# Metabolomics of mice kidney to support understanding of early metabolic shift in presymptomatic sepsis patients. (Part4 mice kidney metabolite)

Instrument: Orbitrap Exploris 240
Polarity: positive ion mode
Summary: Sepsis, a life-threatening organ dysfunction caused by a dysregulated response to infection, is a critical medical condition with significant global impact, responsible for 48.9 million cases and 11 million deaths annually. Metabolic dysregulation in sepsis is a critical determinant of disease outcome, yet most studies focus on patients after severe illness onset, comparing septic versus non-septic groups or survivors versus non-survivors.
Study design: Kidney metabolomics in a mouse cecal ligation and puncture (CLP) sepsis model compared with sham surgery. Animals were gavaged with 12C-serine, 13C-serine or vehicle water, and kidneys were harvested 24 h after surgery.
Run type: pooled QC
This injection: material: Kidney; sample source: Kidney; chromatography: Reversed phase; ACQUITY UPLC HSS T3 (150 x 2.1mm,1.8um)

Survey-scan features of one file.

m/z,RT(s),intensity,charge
535.837,496,1.3e6,2
229.143,496,8.8e5,-
304.300,496,7.5e5,1
580.365,496,5.5e5,-
99.008,496,3.8e5,-
343.209,496,2.7e5,-
315.093,497,1.8e6,1
337.075,497,1.7e6,1
513.322,497,1.7e6,2
491.309,497,1.5e6,-
224.062,497,1.3e6,-
299.062,497,1.3e6,-
225.061,497,1.2e6,-
469.296,497,1.2e6,2
298.082,497,1.0e6,-
332.120,497,9.7e5,-
299.079,497,6.7e5,-
430.888,497,5.0e5,-
304.894,497,4.6e5,-
432.885,497,4.0e5,-
353.049,497,3.4e5,-
225.043,497,3.2e5,-
454.868,497,2.6e5,-
452.871,497,2.5e5,-
288.290,497,1.7e6,1
288.253,497,1.3e6,1
447.283,497,8.3e5,2
268.227,497,6.5e5,-
700.428,497,5.3e5,-
788.480,497,4.9e5,-
832.506,497,4.2e5,-
290.209,497,2.6e5,-
251.200,497,2.5e5,-
656.401,498,4.4e5,-
612.374,498,3.5e5,-
325.201,499,5.5e5,-
689.427,499,5.5e5,2
185.154,499,4.5e5,-
567.364,499,3.6e5,-
167.143,499,3.3e5,-
711.441,499,2.7e5,2
645.401,500,1.5e6,2
667.414,500,9.3e5,2
267.157,500,2.4e5,-
249.183,501,1.3e6,-
209.190,501,9.5e5,-
191.179,501,9.5e5,-
135.117,501,4.8e5,-
153.127,501,3.4e5,-
698.264,501,2.8e5,-
310.201,501,6.1e5,-
315.157,501,3.8e5,-
294.206,502,1.2e6,-
876.532,502,9.9e5,1
920.558,502,6.0e5,1
221.117,502,5.1e5,-
272.258,502,4.2e5,-
964.583,502,3.3e5,-
438.769,502,3.1e5,-
277.180,502,2.5e5,-
307.248,502,2.5e5,-
460.781,502,2.5e5,-
788.480,503,1.9e6,1
231.159,503,1.5e6,-
425.270,503,1.5e6,2
832.506,503,1.5e6,1
175.096,503,7.5e5,-
403.257,503,6.8e5,2
682.291,503,5.6e5,-
101.023,503,4.8e5,-
337.272,503,4.6e5,-
119.034,503,4.5e5,-
269.173,503,3.6e5,-
253.141,503,3.0e5,-
656.401,503,2.1e6,1
612.375,503,1.7e6,1
568.348,503,1.3e6,1
524.322,503,8.9e5,1
480.296,503,6.9e5,1
436.269,503,4.4e5,-
309.206,504,1.8e6,-
297.204,504,6.8e5,-
367.257,504,4.0e5,-
189.073,506,1.5e6,-
330.228,506,3.2e5,-
296.222,506,2.9e5,-
86.060,506,2.7e5,-
239.164,507,1.8e6,1
205.159,507,7.6e5,-
183.102,507,4.8e5,-
135.080,507,4.3e5,-
256.191,507,3.6e5,-
165.091,507,2.4e5,-
310.201,507,7.3e5,1
368.301,507,3.9e5,-
198.185,508,9.8e5,1
291.196,508,9.7e5,1
331.188,508,9.3e5,1
301.249,508,5.4e5,-
165.055,509,3.3e5,-
253.143,509,2.9e5,-
365.278,510,7.7e5,-
240.232,510,3.7e5,-
186.185,510,3.5e5,-
203.107,511,1.7e6,1
280.248,511,7.5e5,-
238.144,511,6.6e5,-
263.222,511,5.2e5,-
315.136,511,4.1e5,-
294.206,511,3.8e5,-
221.117,512,1.2e6,1
320.243,512,3.8e5,-
230.211,512,3.5e5,-
253.214,514,2.7e5,-
235.169,517,1.3e6,1
256.300,517,8.6e5,1
353.266,517,3.5e5,-
101.060,520,3.5e5,-
267.157,520,9.3e5,-
189.112,520,7.1e5,-
129.055,520,6.1e5,-
87.044,520,5.9e5,-
337.235,522,5.4e5,-
332.280,522,4.9e5,-
297.242,522,4.6e5,-
279.232,522,4.0e5,-
315.253,522,3.0e5,-
315.264,522,8.2e5,1
382.296,522,4.7e5,-
288.253,525,3.4e5,-
212.201,526,4.7e5,-
219.174,526,4.5e5,-
279.204,526,3.9e5,-
163.075,526,3.4e5,-
161.096,526,4.9e5,-
98.984,526,3.3e5,-
177.127,526,3.2e5,-
211.109,526,2.7e5,-
170.118,527,2.9e5,-
660.309,527,2.8e5,-
452.280,528,3.8e5,-
445.365,528,3.7e5,-
497.272,528,6.1e5,-
107.587,528,4.0e5,-
503.290,528,3.9e5,-
635.152,528,2.6e5,-
256.264,528,2.5e5,-
91.738,529,2.1e6,-
376.293,529,2.1e6,-
863.587,529,2.1e6,1
540.269,529,1.8e6,1
413.320,529,1.3e6,-
203.086,529,1.3e6,-
94.180,529,1.2e6,-
824.627,529,1.1e6,-
657.428,529,1.0e6,2
91.849,529,1.0e6,-
213.148,529,9.4e5,-
846.609,529,7.7e5,-
412.336,529,7.4e5,-
457.358,529,6.6e5,-
513.245,529,6.3e5,-
316.321,529,6.2e5,-
839.640,529,5.4e5,1
890.543,529,5.3e5,-
646.436,529,5.2e5,2
394.303,529,5.1e5,-
878.546,529,4.9e5,-
499.265,529,4.8e5,-
341.278,529,4.1e5,-
684.386,529,3.8e5,-
509.389,529,3.7e5,-
638.449,529,3.7e5,-
210.668,529,3.2e5,-
91.736,529,3.0e5,-
426.322,529,2.8e5,-
91.961,529,2.6e5,-
315.300,530,1.8e6,1
93.628,530,1.5e6,-
868.656,530,8.1e5,1
581.232,530,6.7e5,-
267.172,530,5.5e5,-
613.169,530,5.4e5,-
427.327,530,3.8e5,-
73.084,530,3.4e5,-
118.979,530,3.0e5,-
116.986,530,2.4e5,-
783.553,530,2.1e6,1
444.362,530,1.4e6,-
451.276,530,1.1e6,-
778.598,530,9.3e5,-
474.354,530,4.1e5,-
603.215,530,2.8e5,-
257.211,531,1.4e6,-
349.259,531,7.2e5,-
366.285,531,6.7e5,-
248.258,531,5.2e5,-
310.201,531,3.6e5,-
311.314,531,2.7e5,-
387.214,531,6.1e5,-
239.070,531,2.5e5,-
335.125,532,1.2e6,1
265.216,532,5.2e5,-
351.099,532,2.6e5,-
310.311,533,1.3e6,-
195.102,533,4.9e5,-
223.096,533,3.7e5,-
266.209,533,1.4e6,1
269.248,534,5.3e5,1
332.293,534,3.9e5,1
381.298,534,3.7e5,-
309.119,534,2.5e5,-
361.222,535,1.7e6,1
383.204,535,8.3e5,1
143.070,535,2.9e5,-
378.249,535,2.5e5,-
129.055,536,6.5e5,-
281.173,536,4.6e5,-
203.128,536,4.1e5,-
222.183,537,1.6e6,-
223.064,537,1.6e6,-
167.055,537,1.1e6,-
371.101,537,9.0e5,1
298.082,537,7.6e5,-
299.062,537,5.4e5,-
299.079,537,5.3e5,-
411.094,537,5.0e5,-
149.045,537,3.9e5,-
181.071,537,3.2e5,-
163.060,537,2.7e5,-
317.115,539,5.5e5,-
181.050,539,4.8e5,-
682.290,539,5.6e5,1
233.211,539,4.8e5,-
359.291,539,3.0e5,-
332.331,540,2.8e5,-
217.143,541,3.6e5,-
277.237,541,3.4e5,-
399.235,541,7.8e5,1
359.243,541,3.3e5,-
271.227,543,1.4e6,1
285.242,543,7.6e5,-
292.285,543,5.7e5,-
399.179,543,2.4e5,-
275.222,543,6.8e5,-
275.258,543,6.7e5,-
355.215,543,3.6e5,-
415.247,543,3.1e5,-
233.190,544,1.9e6,1
191.086,544,1.7e6,1
316.285,544,2.4e5,-
406.297,545,2.4e5,-
719.492,545,7.3e5,1
397.237,545,6.7e5,1
392.281,545,5.6e5,-
727.478,545,3.2e5,-
375.255,545,3.1e5,-
357.245,546,3.9e5,-
659.482,546,2.6e5,2
297.082,547,7.0e5,-
321.167,547,6.6e5,-
299.062,547,3.0e5,-
592.129,547,2.7e5,-
200.201,548,1.2e6,-
421.323,549,7.9e5,-
363.320,549,7.2e5,-
163.112,549,2.6e5,-
423.242,550,5.7e5,-
467.206,550,2.9e5,-
445.224,550,2.5e5,-
443.205,550,2.0e6,1
336.311,550,2.0e6,1
421.223,550,9.9e5,-
416.268,550,9.5e5,-
319.284,550,7.7e5,-
459.179,550,7.3e5,-
247.227,551,7.7e5,-
255.232,551,3.5e5,-
572.437,551,2.4e5,-
789.372,552,4.9e5,-
748.773,552,3.1e5,-
791.255,552,2.9e5,-
291.253,552,1.2e6,-
427.267,552,6.6e5,-
675.700,552,6.3e5,-
335.279,552,5.9e5,-
308.280,552,5.6e5,-
326.378,552,3.9e5,-
833.507,552,2.9e5,-
794.081,552,2.6e5,-
835.803,552,2.4e5,-
886.416,553,1.3e6,-
675.606,553,8.4e5,-
710.435,553,6.8e5,-
352.306,553,5.5e5,-
788.372,553,5.4e5,-
711.931,553,4.3e5,-
833.980,553,4.0e5,-
396.332,553,3.8e5,-
787.091,553,3.2e5,-
440.358,553,2.9e5,-
698.265,553,2.9e5,-
709.185,554,2.1e6,-
834.275,554,1.9e6,-
709.235,554,1.8e6,-
746.721,554,1.8e6,-
273.185,554,1.4e6,1
746.879,554,9.6e5,-
746.300,554,9.0e5,-
789.204,554,8.9e5,-
886.229,554,8.2e5,-
788.317,554,8.2e5,-
747.930,554,7.4e5,-
789.093,554,6.6e5,-
787.705,554,6.3e5,-
749.507,554,5.8e5,1
712.131,554,5.4e5,-
788.426,554,3.8e5,-
792.143,554,3.6e5,-
834.393,554,1.8e6,-
709.084,554,9.4e5,2
835.685,554,7.4e5,-
945.310,554,7.0e5,-
709.635,554,4.7e5,-
945.643,554,4.5e5,-
834.744,554,3.7e5,-
675.367,554,3.3e5,-
946.976,554,3.1e5,-
750.767,554,2.5e5,-
709.386,555,1.5e6,1
746.827,555,1.4e6,1
886.354,555,1.4e6,-
788.260,555,1.3e6,1
834.569,555,1.3e6,-
709.436,555,1.3e6,-
834.511,555,8.9e5,-
789.148,555,8.4e5,-
887.602,555,8.0e5,-
837.623,555,7.6e5,-
790.922,555,7.4e5,-
749.349,555,6.8e5,-
747.772,555,6.7e5,-
837.327,555,6.6e5,-
749.295,555,5.8e5,-
945.511,555,5.7e5,-
710.583,555,5.1e5,-
837.448,555,4.6e5,-
946.710,555,4.6e5,-
748.036,555,4.2e5,-
945.707,555,4.1e5,-
790.481,555,3.9e5,2
711.831,555,3.8e5,-
709.685,555,3.7e5,-
749.139,555,3.6e5,-
751.977,555,2.6e5,-
637.469,555,2.6e5,-
834.451,556,2.0e6,1
709.336,556,2.0e6,1
359.243,556,1.9e6,1
834.157,556,1.8e6,-
746.405,556,1.8e6,-
788.205,556,1.8e6,-
487.232,556,1.5e6,-
709.535,556,1.4e6,1
834.098,556,1.3e6,-
465.250,556,1.1e6,-
675.510,556,1.1e6,-
886.479,556,1.0e6,1
747.615,556,1.0e6,-
394.280,556,1.0e6,1
789.316,556,1.0e6,-
834.039,556,9.8e5,-
945.178,556,9.1e5,-
675.653,556,9.0e5,-
363.311,556,8.8e5,-
886.165,556,8.6e5,-
710.235,556,8.5e5,-
747.719,556,7.8e5,1
711.981,556,7.4e5,-
709.035,556,6.9e5,-
791.146,556,6.1e5,-
886.041,556,5.9e5,2
834.628,556,5.8e5,-
835.273,556,5.5e5,-
887.416,556,5.1e5,2
790.867,556,4.8e5,3
503.206,556,4.6e5,-
886.669,556,4.5e5,-
790.755,556,4.4e5,-
792.257,556,4.4e5,-
837.505,556,4.2e5,-
385.293,556,4.2e5,-
709.734,556,4.1e5,-
749.242,556,4.0e5,-
787.649,556,3.9e5,-
323.200,556,3.9e5,-
746.933,556,3.9e5,-
415.210,556,3.8e5,-
837.271,556,3.7e5,-
789.482,556,3.6e5,-
